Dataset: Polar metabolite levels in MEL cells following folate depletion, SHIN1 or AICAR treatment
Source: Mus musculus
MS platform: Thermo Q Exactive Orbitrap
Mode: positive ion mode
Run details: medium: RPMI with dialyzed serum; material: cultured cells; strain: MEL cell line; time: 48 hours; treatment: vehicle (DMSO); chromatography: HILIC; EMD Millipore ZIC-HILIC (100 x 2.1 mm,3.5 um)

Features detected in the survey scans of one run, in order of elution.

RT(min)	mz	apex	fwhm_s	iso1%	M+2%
1.25	149.024	1.2e6	15	-	-
1.62	821.533	6.5e5	7	53	-
1.62	337.274	4.6e5	7	24	-
1.63	311.258	1.0e6	6	18	-
1.63	387.290	5.7e5	6	-	-
1.63	363.289	3.5e5	6	28	-
1.65	836.544	2.0e6	10	54	-
1.65	577.520	2.0e6	9	40	-
1.65	812.546	1.6e6	9	29	-
1.65	880.589	1.3e6	13	55	-
1.65	884.543	1.2e6	7	90	-
1.65	834.530	1.1e6	9	58	-
1.65	928.592	1.0e6	9	54	-
1.65	313.274	8.6e5	7	18	-
1.65	887.564	8.5e5	10	55	-
1.65	749.530	6.5e5	7	-	-
1.65	601.520	5.5e5	7	-	-
1.65	100.266	5.4e5	7	-	-
1.65	814.560	5.2e5	7	72	-
1.65	862.558	4.6e5	4	-	-
1.65	549.489	4.5e5	7	-	-
1.65	900.560	3.8e5	9	-	-
1.65	623.503	3.2e5	6	-	-
1.65	539.524	3.7e5	14	16	-
1.67	810.529	2.1e6	9	53	-
1.67	654.332	2.0e6	10	53	-
1.67	904.592	1.8e6	12	57	-
1.67	627.535	1.6e6	10	39	-
1.67	625.519	1.4e6	9	41	-
1.67	762.528	1.4e6	12	32	-
1.67	786.525	1.4e6	17	45	-
1.67	84.283	1.3e6	6	-	-
1.67	603.536	1.3e6	10	44	-
1.67	734.498	1.3e6	12	43	28
1.67	808.513	1.3e6	9	45	-
1.67	784.513	1.2e6	12	62	-
1.67	930.606	8.6e5	10	45	-
1.67	629.550	8.4e5	12	52	-
1.67	610.184	8.0e5	12	61	-
1.67	863.565	7.9e5	10	-	-
1.67	611.464	7.4e5	9	-	-
1.67	637.305	6.7e5	9	-	-
1.67	575.504	6.3e5	10	-	-
1.67	748.035	6.2e5	6	-	-
1.67	666.131	5.9e5	6	-	-
1.67	878.573	5.9e5	14	-	-
1.67	567.439	5.7e5	7	-	-
1.67	651.535	5.7e5	7	-	-
1.67	612.556	5.3e5	14	-	-
1.67	584.525	5.3e5	7	-	-
1.67	605.551	5.0e5	9	-	-
1.67	653.550	5.0e5	6	-	-
1.67	646.614	4.8e5	10	-	-
1.67	758.030	4.7e5	6	-	-
1.67	520.509	4.2e5	7	43	-
1.67	615.455	4.1e5	7	-	-
1.67	523.413	4.0e5	6	15	-
1.67	782.498	3.9e5	6	-	-
1.67	98.374	3.6e5	6	-	-
1.67	82.731	3.4e5	9	-	-
1.67	655.490	3.2e5	6	-	-
1.67	89.618	3.2e5	6	-	-
1.67	86.951	3.2e5	7	-	-
1.67	433.332	2.4e5	9	-	-
1.70	790.535	1.9e6	16	43	-
1.70	738.507	1.6e6	19	74	-
1.70	663.454	1.5e6	7	50	-
1.70	87.398	1.4e6	7	-	-
1.70	769.554	1.4e6	20	-	-
1.70	760.512	1.4e6	23	47	-
1.70	830.570	1.4e6	12	75	-
1.70	680.479	1.2e6	9	59	-
1.70	788.544	1.2e6	10	52	-
1.70	750.540	1.2e6	27	-	-
1.70	684.203	1.1e6	9	66	-
1.70	538.520	9.9e5	12	-	-
1.70	725.526	9.8e5	17	87	-
1.70	369.352	9.6e5	32	40	-
1.70	779.541	9.2e5	12	-	-
1.70	429.373	9.2e5	10	34	-
1.70	800.578	9.1e5	16	43	-
1.70	856.585	9.1e5	13	78	-
1.70	837.617	9.0e5	20	-	-
1.70	717.526	7.0e5	23	-	-
1.70	563.069	6.9e5	7	-	-
1.70	659.481	6.6e5	13	-	-
1.70	858.600	6.5e5	14	-	-
1.70	622.104	6.5e5	6	-	-
1.70	819.609	6.2e5	9	-	-
1.70	821.623	6.2e5	12	-	-
1.70	548.728	5.9e5	7	68	-
1.70	770.049	5.6e5	10	-	-
1.70	826.596	5.5e5	7	-	-
1.70	814.075	5.2e5	9	-	-
1.70	852.559	5.0e5	9	-	-
1.70	799.563	5.0e5	9	-	-
1.70	87.287	4.4e5	7	-	-
1.70	862.628	4.3e5	17	-	-
1.70	836.087	4.0e5	7	-	-
1.70	759.223	4.0e5	7	-	-
1.70	495.024	3.2e5	4	-	-
1.70	548.348	3.2e5	9	-	-
1.70	741.561	3.0e5	6	-	-
1.70	534.053	3.9e5	10	65	-
1.72	728.523	2.1e6	17	41	-
1.72	81.393	1.8e6	13	-	-
1.72	795.607	1.7e6	19	-	-
1.72	703.510	1.5e6	16	-	-
1.72	802.595	1.4e6	14	60	-
1.72	793.593	1.2e6	16	-	-
1.72	747.535	1.0e6	10	-	-
1.72	722.510	8.2e5	14	49	-
1.72	854.571	8.0e5	9	54	-
1.72	732.486	7.7e5	22	49	-
1.72	796.583	7.7e5	14	-	-
1.72	711.506	7.4e5	6	-	-
1.72	767.575	7.0e5	22	-	-
1.72	628.194	5.2e5	9	-	-
1.72	799.603	5.1e5	19	-	-
1.72	758.222	5.0e5	9	-	-
1.72	519.043	5.0e5	7	84	-
1.72	436.342	5.0e5	12	18	-
1.72	84.061	4.9e5	6	-	-
1.72	371.101	4.9e5	12	-	-
1.72	727.547	4.5e5	9	-	-
1.72	607.095	4.3e5	9	-	-
1.72	336.311	4.1e5	13	-	-
1.72	795.572	3.8e5	16	-	-
1.72	420.319	3.0e5	9	-	-
1.72	280.163	2.8e5	10	-	-
1.72	509.699	2.7e5	4	88	-
1.72	536.166	4.0e5	10	29	22
1.74	796.620	1.9e6	26	60	-
1.74	778.539	1.9e6	16	-	-
1.74	676.490	1.8e6	19	-	-
1.74	742.537	1.8e6	22	41	-
1.74	716.523	1.8e6	20	-	-
1.74	774.563	1.4e6	16	54	-
1.74	752.520	1.0e6	17	49	-
1.74	84.395	1.0e6	22	-	-
1.74	818.605	9.9e5	19	-	-
1.74	81.504	9.2e5	29	-	-
1.74	751.545	8.2e5	17	-	-
1.74	700.527	7.5e5	32	-	-
1.74	860.615	6.1e5	12	75	-
1.74	91.717	6.0e5	7	-	-
1.74	504.702	6.0e5	7	-	-
1.74	81.169	5.7e5	20	-	-
1.74	577.743	5.7e5	6	-	-
1.74	533.719	5.7e5	7	-	-
1.74	86.951	5.7e5	13	-	-
1.74	336.326	5.5e5	17	-	-
1.74	87.174	5.4e5	20	-	-
1.74	468.390	4.7e5	16	20	-
1.74	406.280	4.7e5	10	-	-
1.74	79.839	4.3e5	16	-	-
1.74	539.719	3.8e5	4	-	-
1.74	539.050	3.3e5	9	56	-
1.74	85.842	3.2e5	12	-	-
1.74	422.384	3.2e5	14	-	-
1.74	714.542	3.1e5	6	-	-
1.74	403.233	3.1e5	4	-	-
1.74	413.266	2.4e5	12	-	-
1.74	512.343	2.4e5	9	-	-
1.77	84.396	2.2e6	20	-	-
1.77	690.543	2.0e6	24	51	-
1.77	770.568	1.8e6	20	49	-
1.77	87.511	1.8e6	23	-	-
1.77	836.613	1.8e6	20	-	-
1.77	724.527	1.7e6	20	-	-
1.77	766.571	1.6e6	22	-	-
1.77	755.541	1.6e6	19	-	-
1.77	748.548	1.6e6	14	50	-
1.77	792.552	1.5e6	14	40	-
1.77	81.170	1.3e6	19	-	-
1.77	436.400	1.3e6	14	-	-
1.77	748.578	1.3e6	24	-	-
1.77	820.619	1.2e6	19	-	-
1.77	87.176	1.2e6	20	-	-
1.77	78.280	1.2e6	17	-	-
1.77	690.506	1.1e6	23	64	-
1.77	743.578	1.1e6	26	-	-
1.77	726.543	1.0e6	32	-	-
1.77	798.599	9.8e5	23	-	-
1.77	804.610	9.0e5	16	62	-
1.77	460.294	8.3e5	11	24	-
1.77	82.731	7.4e5	10	-	-
1.77	244.191	6.7e5	13	-	-
1.77	794.567	6.6e5	20	-	-
1.77	548.394	6.3e5	12	-	-
1.77	798.562	6.0e5	14	-	-
1.77	424.364	5.9e5	13	13	-
1.77	87.286	5.8e5	7	-	-
1.77	822.635	5.7e5	14	-	-
1.77	838.628	5.5e5	20	-	-
1.77	512.416	5.1e5	10	13	-
1.77	413.230	5.0e5	14	-	-
1.77	78.278	4.7e5	20	-	-
1.77	754.573	4.5e5	12	-	-
1.77	546.401	4.3e5	10	-	-
1.77	360.347	3.9e5	10	-	-
1.77	90.066	3.2e5	9	-	-
1.77	78.503	3.2e5	7	-	-
1.77	92.509	3.2e5	6	-	-
1.77	297.082	3.0e5	11	-	-
1.77	519.712	2.6e5	9	-	-
1.77	335.011	4.9e5	9	-	-
1.79	81.506	2.2e6	22	-	-
1.79	650.440	1.2e6	16	-	-
1.79	82.955	1.1e6	10	-	-
1.79	79.841	1.0e6	14	-	-
1.79	352.321	6.4e5	13	33	-
1.79	91.717	5.7e5	20	-	-
1.79	78.503	4.8e5	7	-	-
1.79	82.951	4.7e5	19	-	-
1.79	504.321	4.6e5	13	19	-
1.79	405.357	3.9e5	7	-	-
1.79	81.617	3.7e5	9	-	-
1.79	393.308	3.7e5	13	-	-
1.79	416.268	3.6e5	10	-	-
1.79	401.257	3.0e5	11	-	-
1.79	518.083	2.8e5	4	-	-
1.79	434.313	2.6e5	14	-	-
1.79	389.112	2.5e5	9	-	-
1.79	523.002	2.4e5	6	-	-
1.82	184.073	2.0e6	26	-	-
1.82	720.551	1.2e6	23	-	-
1.82	379.252	1.1e6	11	21	-
1.82	417.358	9.9e5	16	32	-
1.82	406.353	6.9e5	13	-	-
1.82	85.846	5.2e5	9	-	-
1.82	83.066	4.9e5	10	-	-
1.82	84.731	4.7e5	10	-	-
1.82	458.348	4.5e5	13	21	-
1.82	317.305	4.0e5	9	10	-
1.82	414.323	3.8e5	6	-	-
1.82	439.340	3.7e5	11	-	-
1.82	502.374	3.3e5	11	-	-
1.82	407.356	3.1e5	7	-	-
1.82	82.842	3.0e5	13	-	-
1.82	385.293	2.7e5	13	-	-
1.82	299.258	2.7e5	7	-	-
1.82	293.175	2.4e5	9	-	-
1.84	434.384	2.1e6	16	21	-
1.84	421.317	1.9e6	11	-	-
1.84	400.254	1.8e6	13	-	-
1.84	380.337	1.5e6	13	-	-
1.84	413.324	1.5e6	16	28	5
1.84	708.545	1.4e6	23	-	-
1.84	259.154	1.1e6	13	-	-
1.84	275.112	1.1e6	10	5	-
1.84	677.494	9.2e5	14	-	-
1.84	778.584	7.7e5	7	-	-
1.84	409.281	7.4e5	9	-	-
1.84	394.352	6.1e5	6	40	-
1.84	223.064	6.1e5	10	-	-
1.84	125.000	6.0e5	29	-	-
1.84	387.193	4.8e5	14	-	-
1.84	389.326	4.6e5	9	12	-
1.84	82.954	4.4e5	14	-	-
1.84	530.288	4.4e5	15	-	-
1.84	363.228	4.3e5	9	-	-
1.84	437.403	4.1e5	16	-	-
1.84	674.512	4.1e5	17	-	-
1.84	731.577	4.0e5	13	-	-
1.84	449.349	4.0e5	19	-	-
1.84	354.337	3.9e5	17	-	-
1.84	441.355	3.7e5	4	-	-
1.84	489.314	3.0e5	3	-	-
1.84	368.316	2.9e5	4	-	-
1.84	291.194	2.9e5	7	-	-
1.84	415.246	2.5e5	4	-	-
1.86	327.008	1.4e6	11	-	-
1.86	676.456	1.0e6	17	43	-
1.86	84.619	1.0e6	35	-	-
1.86	87.509	8.9e5	32	-	-
1.86	419.373	7.4e5	18	-	-
1.86	798.635	7.3e5	32	-	-
1.86	84.507	5.3e5	27	-	-
1.86	646.614	3.8e5	6	-	-
1.86	693.527	3.6e5	22	-	-
1.86	370.295	3.6e5	13	-	-
1.86	327.141	3.3e5	6	-	-
1.86	362.181	3.0e5	4	-	-
1.86	310.310	2.7e5	13	-	-
1.86	344.207	2.4e5	4	-	-
1.87	392.255	9.7e5	13	-	-
1.87	304.175	9.1e5	11	23	-
1.89	800.616	1.8e6	33	-	-
1.89	329.005	1.6e6	9	14	42
1.89	752.558	1.1e6	32	-	-
1.89	343.188	8.7e5	9	12	21
1.89	305.159	6.1e5	10	8	-
1.89	508.304	6.1e5	10	45	-
1.89	651.443	6.0e5	12	-	-
1.89	396.295	5.5e5	10	-	-
1.89	280.263	4.8e5	6	-	-
1.89	664.527	4.6e5	7	-	-
1.89	383.204	4.1e5	13	-	-
1.89	306.155	4.0e5	6	-	-
1.89	357.167	3.7e5	7	-	-
1.89	381.340	3.4e5	10	-	-
1.89	305.247	3.3e5	10	-	-
1.89	432.238	3.1e5	10	-	-
1.89	322.186	2.9e5	7	-	-
1.89	350.327	2.8e5	10	-	-
1.89	528.273	3.4e5	9	-	-
1.91	84.507	2.2e6	33	-	-
1.91	299.162	1.7e6	8	11	-
1.91	311.196	1.4e6	12	21	-
1.91	733.591	1.4e6	17	-	-
1.91	730.573	1.1e6	40	-	-
1.91	692.522	1.1e6	22	-	-
1.91	363.311	1.1e6	13	22	-
1.91	736.577	9.0e5	32	-	-
1.91	325.212	8.7e5	13	-	-
1.91	728.559	7.6e5	56	-	-
1.91	356.352	7.5e5	13	-	-
1.91	171.138	7.2e5	7	-	-
1.91	704.552	6.6e5	10	-	-
1.91	550.387	6.4e5	9	-	-
1.91	721.556	6.4e5	17	-	-
1.91	754.573	4.7e5	20	-	-
1.91	415.211	4.7e5	12	-	-
1.91	115.075	4.5e5	11	-	-
1.91	648.423	4.3e5	11	-	-
1.91	422.321	4.0e5	16	-	-
1.91	376.234	3.7e5	13	-	-
1.91	377.326	3.7e5	13	-	-
1.91	570.356	3.6e5	9	-	-
1.91	171.149	3.6e5	6	-	-
1.91	334.186	3.4e5	10	-	-
1.91	294.206	3.1e5	7	-	-
1.91	82.843	3.0e5	10	-	-
1.91	420.377	2.9e5	4	-	-
1.91	432.369	2.9e5	16	-	-
1.91	339.228	2.8e5	10	-	-
1.91	279.180	2.8e5	7	-	-
1.91	287.149	2.7e5	4	-	-
1.91	344.097	2.7e5	4	-	-
1.91	292.139	2.6e5	7	-	-
1.91	277.200	2.4e5	6	-	-
1.91	312.253	2.4e5	7	-	-
1.91	429.298	2.4e5	4	-	-
1.92	348.202	2.5e5	10	-	-
1.93	525.375	1.4e6	20	18	-
1.93	702.542	1.2e6	66	56	-
1.93	229.199	1.2e6	17	-	-
1.93	801.620	9.8e5	33	-	-
1.93	701.559	9.7e5	29	-	-
1.93	297.181	8.7e5	7	7	-
1.93	583.325	7.5e5	14	-	-
1.93	601.335	7.1e5	10	-	-
1.93	550.351	6.5e5	10	-	-
1.93	599.319	6.0e5	12	-	-
1.93	83.067	5.6e5	12	-	-
1.93	311.186	5.2e5	7	-	-
1.93	675.543	5.2e5	23	-	-
1.93	423.275	4.9e5	7	48	-
1.93	776.641	4.8e5	11	-	-
1.93	320.170	4.7e5	9	-	-
1.93	764.598	4.6e5	11	-	-
1.93	335.279	4.6e5	10	-	-
1.93	581.309	4.6e5	10	-	-
1.93	482.132	3.6e5	6	-	-
1.93	312.236	3.4e5	12	-	-
1.93	508.341	3.3e5	16	-	-
1.93	309.290	3.3e5	4	-	-
1.93	482.405	3.0e5	16	-	-
1.93	511.328	3.0e5	9	75	-
1.93	467.302	2.9e5	6	-	-
1.93	293.196	2.9e5	7	-	-
1.93	316.321	2.8e5	4	-	-
1.93	533.341	2.7e5	13	-	-
1.93	540.331	2.7e5	3	-	-
1.93	316.212	2.6e5	4	-	-
1.93	358.368	2.4e5	6	-	-
1.93	526.315	2.4e5	16	-	-
1.93	352.306	2.4e5	10	-	-
1.96	704.579	1.3e6	30	-	-
1.96	163.076	1.3e6	9	-	-
1.96	510.393	9.0e5	16	-	-
1.96	239.128	7.8e5	7	-	-
1.96	466.136	7.2e5	6	-	-
1.96	288.290	6.5e5	13	-	-
1.96	183.078	6.2e5	6	-	-
1.96	325.249	6.2e5	12	-	-
1.96	255.061	5.8e5	6	-	-
1.96	509.380	5.4e5	15	-	-
1.96	211.169	5.0e5	13	-	-
1.96	689.559	4.9e5	13	-	-
1.96	193.159	4.8e5	10	-	-
1.96	244.191	4.7e5	6	-	-
1.96	727.547	4.5e5	12	-	-
1.96	267.207	4.4e5	10	-	-
1.96	906.605	3.4e5	6	-	-
1.96	480.272	3.2e5	9	-	-
1.96	379.758	3.0e5	7	-	-
1.96	101.060	2.9e5	9	-	-
1.96	577.366	2.9e5	6	-	-
